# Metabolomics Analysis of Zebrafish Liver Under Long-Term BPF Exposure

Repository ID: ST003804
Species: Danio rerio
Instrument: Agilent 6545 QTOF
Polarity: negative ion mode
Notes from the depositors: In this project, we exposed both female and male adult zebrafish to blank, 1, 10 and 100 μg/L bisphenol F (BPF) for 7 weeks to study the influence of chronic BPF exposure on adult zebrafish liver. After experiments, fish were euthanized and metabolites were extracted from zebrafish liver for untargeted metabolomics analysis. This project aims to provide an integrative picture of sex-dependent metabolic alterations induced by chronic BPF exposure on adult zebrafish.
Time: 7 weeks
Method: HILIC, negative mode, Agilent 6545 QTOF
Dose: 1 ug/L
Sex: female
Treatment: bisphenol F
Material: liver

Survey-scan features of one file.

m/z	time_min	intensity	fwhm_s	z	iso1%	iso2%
87.0	1.82	2.0e3	5	-	-	-
238.1	1.82	2.0e3	4	-	-	-
628.3	1.82	1.7e3	4	-	-	-
114.0	1.82	7.6e2	5	-	-	-
556.3	1.84	1.4e5	4	1	17	2
547.3	1.84	1.2e4	5	1	25	-
452.3	1.84	1.1e4	3	-	-	-
540.3	1.84	8.4e3	4	-	-	-
582.3	1.84	6.1e3	4	1	23	-
480.3	1.84	5.6e3	4	1	22	-
584.4	1.84	4.4e3	4	-	-	-
580.3	1.84	3.7e3	4	-	-	-
409.2	1.84	3.6e3	4	-	-	-
524.3	1.84	2.5e3	4	-	-	-
129.0	1.84	2.2e3	3	-	-	-
330.3	1.84	2.2e3	4	-	-	-
570.3	1.84	1.5e3	4	-	-	-
554.3	1.84	6.2e2	4	-	-	-
514.3	1.85	1.4e5	4	1	21	4
121.0	1.85	1.9e4	4	-	-	-
507.3	1.85	1.3e4	4	1	23	-
316.3	1.85	7.4e3	4	-	-	-
101.1	1.85	2.2e3	4	-	-	-
117.1	1.85	1.8e3	3	-	-	-
248.1	1.85	1.7e3	4	-	-	-
264.1	1.85	9.9e2	5	-	-	-
115.1	1.85	8.6e2	14	-	-	-
568.3	1.85	8.3e2	4	-	-	-
91.0	1.87	1.1e4	124	-	-	-
275.6	1.87	5.5e3	6	1	14	-
276.1	1.87	1.3e3	5	-	-	-
552.2	1.87	6.6e2	4	-	-	-
224.1	1.89	1.3e3	4	-	-	-
467.3	1.89	6.8e2	4	-	-	-
190.1	1.90	6.6e2	5	-	-	-
157.1	1.90	5.5e2	23	-	-	-
509.3	1.92	8.3e2	11	-	-	-
125.0	1.92	7.2e2	8	-	-	-
511.3	1.92	6.7e2	7	-	-	-
143.1	1.92	6.1e2	8	-	-	-
134.0	1.94	1.6e3	8	-	-	-
556.4	1.94	1.3e3	8	-	-	-
622.3	1.95	1.1e3	8	1	33	-
465.3	1.97	1.1e3	11	-	-	-
280.1	1.97	1.1e3	8	-	-	-
115.1	2.00	6.2e2	7	-	-	-
498.3	2.05	2.3e3	9	1	27	-
408.0	2.05	7.9e2	11	-	-	-
234.1	2.07	4.6e3	11	1	12	-
445.2	2.07	5.4e2	11	-	-	-
145.0	2.08	6.3e3	9	1	7	-
77.0	2.08	8.4e2	132	-	-	-
75.0	2.08	6.7e2	121	-	-	-
127.0	2.10	9.7e2	9	-	-	-
407.3	2.10	4.8e2	12	-	-	-
231.6	2.12	1.2e3	15	-	-	-
515.3	2.12	1.1e3	14	1	34	-
111.0	2.17	3.8e3	9	-	-	-
85.0	2.20	9.1e2	10	-	-	-
83.0	2.22	2.6e3	9	-	-	-
111.0	2.23	3.7e3	9	-	-	-
143.1	2.25	5.8e2	44	-	-	-
267.0	2.25	5.7e2	9	-	-	-
210.0	2.27	1.4e3	11	-	-	-
330.1	2.28	4.8e3	13	1	17	6
115.1	2.28	7.9e2	25	-	-	-
208.9	2.28	5.5e2	41	-	-	-
157.1	2.28	5.2e2	9	-	-	-
185.0	2.30	1.1e3	10	-	-	-
539.3	2.30	8.5e2	15	-	-	-
103.0	2.33	3.1e3	11	-	-	-
85.0	2.33	5.3e2	19	-	-	-
173.0	2.35	2.3e3	41	-	-	-
224.5	2.37	6.1e2	14	-	-	-
87.0	2.40	1.0e3	13	-	-	-
237.1	2.40	7.5e2	133	-	-	-
263.0	2.42	6.5e2	9	-	-	-
97.0	2.43	6.3e2	98	-	-	-
537.2	2.45	7.5e2	16	-	-	-
154.9	2.48	5.1e2	39	-	-	-
336.9	2.50	8.2e2	42	-	-	-
328.1	2.52	4.9e2	20	-	-	-
157.1	2.60	5.8e2	25	-	-	-
236.0	2.63	1.2e3	11	-	-	-
115.1	2.63	5.9e2	10	-	-	-
178.0	2.71	6.2e2	13	-	-	-
115.1	2.73	5.2e2	8	-	-	-
357.1	2.76	3.6e3	15	1	19	-
329.1	2.76	1.4e3	12	-	-	-
187.0	2.78	5.0e2	24	-	-	-
624.2	2.78	5.0e2	10	-	-	-
448.0	2.80	1.1e3	16	1	30	-
312.1	2.81	1.8e3	12	-	-	-
302.1	2.81	5.8e2	15	-	-	-
134.0	2.83	2.5e4	12	1	5	-
266.1	2.83	3.5e3	11	1	12	-
533.2	2.83	1.7e3	9	1	20	-
477.2	2.83	7.8e2	16	-	-	-
217.1	2.83	5.3e2	21	-	-	-
488.1	2.83	5.1e2	10	-	-	-
221.0	2.85	3.9e3	14	-	-	-
117.0	2.85	2.0e3	15	-	-	-
541.2	2.85	6.3e2	10	-	-	-
143.1	2.85	5.6e2	13	-	-	-
149.0	2.85	5.5e2	14	-	-	-
115.1	2.88	6.9e2	12	-	-	-
87.0	2.88	5.5e2	68	-	-	-
263.0	2.90	3.4e3	13	1	11	-
166.0	2.93	6.2e3	14	1	6	5
91.0	2.96	1.4e3	11	-	-	-
143.1	2.98	5.1e2	10	-	-	-
343.1	3.00	1.4e3	16	-	-	-
196.0	3.01	1.2e3	8	-	-	-
157.1	3.05	6.1e2	24	-	-	-
143.1	3.08	5.3e2	14	-	-	-
111.0	3.16	1.0e4	12	1	5	-
210.0	3.16	4.4e3	15	1	8	-
196.0	3.16	3.5e3	16	-	-	-
454.1	3.16	5.9e2	9	-	-	-
279.0	3.18	1.1e3	12	-	-	-
425.0	3.18	8.0e2	13	-	-	-
454.2	3.18	6.0e2	11	-	-	-
487.1	3.18	5.1e2	8	-	-	-
243.1	3.20	2.0e3	12	-	-	-
462.2	3.20	7.6e2	15	-	-	-
143.1	3.21	6.0e2	28	-	-	-
92.0	3.21	5.8e2	115	-	-	-
305.0	3.25	1.5e3	14	-	-	-
219.1	3.29	7.9e2	19	-	-	-
194.9	3.31	1.5e3	124	-	-	-
89.0	3.33	1.7e4	18	1	4	-
392.1	3.33	1.3e3	17	-	-	-
218.1	3.36	6.9e3	19	-	-	-
135.0	3.39	1.1e3	10	-	-	-
389.1	3.39	9.1e2	20	-	-	-
250.1	3.41	1.5e3	20	-	-	-
145.0	3.44	1.6e3	21	-	-	-
73.0	3.46	7.3e2	24	-	-	-
160.1	3.48	7.2e2	23	-	-	-
127.0	3.49	6.7e2	23	-	-	-
351.0	3.49	5.7e2	17	-	-	-
169.0	3.51	1.4e3	16	-	-	-
177.0	3.53	2.0e3	21	-	-	-
326.0	3.66	1.1e3	19	-	-	-
152.0	3.69	2.5e4	22	1	4	-
166.1	3.69	2.9e3	132	-	-	-
154.0	3.74	1.1e3	22	-	-	-
169.1	3.78	5.4e2	35	-	-	-
344.0	3.79	1.5e3	15	-	-	-
229.0	3.81	6.1e2	19	-	-	-
111.0	3.84	8.2e2	16	-	-	-
129.0	3.86	2.1e3	20	-	-	-
191.0	3.86	1.4e3	26	-	-	-
113.0	3.86	9.9e2	20	-	-	-
85.0	3.86	6.1e2	11	-	-	-
164.1	3.88	4.6e3	15	1	14	-
227.0	3.88	1.7e3	20	-	-	-
99.0	3.88	1.7e3	17	-	-	-
356.1	3.88	8.7e2	12	-	-	-
171.0	3.88	7.0e2	81	-	-	-
254.0	3.88	5.9e2	19	-	-	-
147.0	3.88	5.7e2	37	-	-	-
89.0	3.88	5.1e2	75	-	-	-
338.0	3.89	8.3e2	12	-	-	-
173.0	3.91	1.8e3	18	-	-	-
91.0	3.96	4.2e3	4	-	-	-
149.0	3.99	7.9e2	28	-	-	-
169.1	4.01	1.1e3	13	-	-	-
283.3	4.01	7.8e2	60	-	-	-
178.1	4.04	1.0e4	9	1	6	-
116.1	4.06	4.4e3	10	-	-	-
162.1	4.06	1.2e3	10	-	-	-
384.2	4.11	1.6e3	8	-	-	-
267.1	4.14	2.0e4	9	1	10	-
135.0	4.14	1.4e4	9	1	5	-
130.1	4.14	5.9e3	9	1	6	-
393.1	4.16	1.1e3	11	-	-	-
535.2	4.16	7.8e2	10	-	-	-
158.1	4.17	1.0e3	10	-	-	-
160.1	4.19	1.0e3	11	-	-	-
264.1	4.19	6.0e2	9	-	-	-
470.2	4.19	5.9e2	8	-	-	-
202.1	4.21	7.2e2	10	-	-	-
560.9	4.26	4.9e2	182	-	-	-
320.1	4.31	2.8e3	13	1	20	-
446.1	4.31	9.8e2	12	-	-	-
537.7	4.32	4.9e2	5	-	-	-
317.0	4.37	1.9e3	29	-	-	-
299.0	4.41	4.5e3	21	-	-	-
126.0	4.46	1.8e3	18	-	-	-
376.9	4.46	7.1e2	21	-	-	-
301.0	4.46	5.1e2	22	-	-	-
80.0	4.51	1.8e3	26	-	-	-
348.1	4.51	1.4e3	9	-	-	-
242.1	4.51	6.1e2	8	-	-	-
343.1	4.51	5.2e2	4	-	-	-
91.0	4.52	2.0e3	19	-	-	-
222.1	4.52	6.5e2	7	-	-	-
125.0	4.56	1.0e5	24	1	2	2
128.0	4.56	4.9e3	6	-	-	-
